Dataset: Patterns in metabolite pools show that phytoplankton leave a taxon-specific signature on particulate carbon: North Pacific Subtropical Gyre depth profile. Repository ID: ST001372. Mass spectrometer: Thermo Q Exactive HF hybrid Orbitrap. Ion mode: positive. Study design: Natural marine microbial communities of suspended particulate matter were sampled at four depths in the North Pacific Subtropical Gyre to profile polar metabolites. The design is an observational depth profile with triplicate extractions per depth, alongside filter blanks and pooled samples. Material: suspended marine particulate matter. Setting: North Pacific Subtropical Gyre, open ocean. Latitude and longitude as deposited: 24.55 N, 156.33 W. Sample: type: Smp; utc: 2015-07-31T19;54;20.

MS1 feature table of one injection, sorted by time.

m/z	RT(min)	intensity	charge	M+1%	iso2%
321.170	7.28	4.0e4	-	-	-
603.282	7.30	4.6e4	1	41	-
131.035	7.30	5.4e4	-	-	-
216.096	7.32	5.7e4	-	-	-
188.564	7.33	1.4e5	-	-	-
127.039	7.33	1.9e5	-	-	-
421.222	7.33	1.4e5	1	24	-
403.212	7.33	6.3e4	1	22	-
131.035	7.33	6.0e4	-	-	-
141.047	7.34	2.6e5	-	-	-
123.046	7.34	1.5e5	-	-	-
342.264	7.34	8.2e4	1	18	-
145.050	7.34	5.0e4	-	-	-
315.264	7.34	4.8e4	-	-	-
111.021	7.37	2.9e5	-	-	-
94.547	7.39	8.5e4	-	-	-
223.064	7.39	6.3e4	-	-	-
584.344	7.39	4.5e4	1	37	-
323.186	7.39	3.9e4	-	-	-
156.991	7.39	1.9e5	-	-	-
539.286	7.39	6.7e4	1	37	-
224.556	7.39	4.3e4	-	-	-
90.009	7.39	4.1e4	-	-	-
131.035	7.40	6.5e4	-	-	-
216.196	7.40	5.8e4	-	-	-
556.312	7.40	4.2e4	-	-	-
344.100	7.40	2.2e5	1	14	-
373.163	7.40	1.3e5	1	20	-
329.109	7.40	1.1e5	1	17	-
149.023	7.41	5.3e5	1	7	-
111.021	7.41	3.7e5	-	-	-
223.097	7.41	2.1e5	1	12	-
282.100	7.41	5.9e4	-	-	-
350.087	7.41	5.7e4	-	-	-
296.133	7.41	4.3e4	-	-	-
327.099	7.41	4.1e4	-	-	-
190.050	7.42	9.2e4	-	-	-
111.021	7.42	4.2e5	-	-	-
185.154	7.43	4.6e4	-	-	-
225.015	7.44	1.0e5	-	-	-
500.380	7.44	7.0e4	1	31	-
123.046	7.46	1.6e5	-	-	-
199.566	7.46	9.0e4	-	-	-
188.564	7.47	1.3e5	-	-	-
207.552	7.47	6.4e4	-	-	-
220.079	7.48	1.7e5	2	16	-
316.227	7.48	1.4e5	1	22	-
131.035	7.48	6.1e4	-	-	-
111.021	7.49	3.8e5	-	-	-
141.047	7.49	3.6e5	-	-	-
127.039	7.49	2.4e5	-	-	-
201.131	7.49	7.2e4	-	-	-
126.055	7.49	5.3e4	-	-	-
260.113	7.49	4.8e4	-	-	-
145.050	7.49	4.7e4	-	-	-
115.039	7.49	4.4e4	-	-	-
228.065	7.49	3.9e4	-	-	-
94.546	7.51	8.0e4	-	-	-
380.197	7.52	4.4e4	-	-	-
209.077	7.52	6.7e4	-	-	-
286.157	7.52	6.0e4	-	-	-
131.035	7.54	6.6e4	-	-	-
111.044	7.55	3.9e5	-	-	-
115.039	7.55	1.3e5	-	-	-
99.045	7.55	9.9e4	-	-	-
110.060	7.55	9.7e4	-	-	-
126.055	7.55	8.5e4	-	-	-
96.045	7.55	8.3e4	-	-	-
98.061	7.55	5.5e4	-	-	-
145.050	7.55	5.3e4	-	-	-
112.076	7.55	5.0e4	-	-	-
113.024	7.55	4.8e4	-	-	-
136.062	7.56	6.7e5	-	-	-
141.047	7.56	2.1e5	-	-	-
156.991	7.56	1.7e5	-	-	-
95.050	7.57	2.6e5	-	-	-
123.046	7.58	1.6e5	-	-	-
188.564	7.58	1.6e5	-	-	-
484.270	7.58	1.3e5	1	39	-
94.546	7.58	8.2e4	-	-	-
370.223	7.58	4.0e4	-	-	-
353.196	7.58	3.9e4	-	-	-
95.050	7.59	3.8e5	-	-	-
131.035	7.59	6.9e4	-	-	-
568.297	7.61	2.5e5	1	29	-
573.252	7.61	1.1e5	1	32	-
551.271	7.61	4.9e4	-	-	-
156.991	7.61	1.8e5	-	-	-
188.563	7.62	1.6e5	-	-	-
111.021	7.64	3.7e5	-	-	-
131.035	7.64	7.0e4	-	-	-
145.035	7.64	2.6e5	-	-	-
94.546	7.65	7.3e4	-	-	-
214.180	7.65	4.2e4	-	-	-
198.185	7.66	3.0e5	1	11	-
188.564	7.67	1.4e5	-	-	-
127.039	7.68	2.2e5	-	-	-
417.227	7.70	6.1e5	1	25	-
353.211	7.70	1.2e5	1	23	-
269.117	7.70	7.7e4	-	-	-
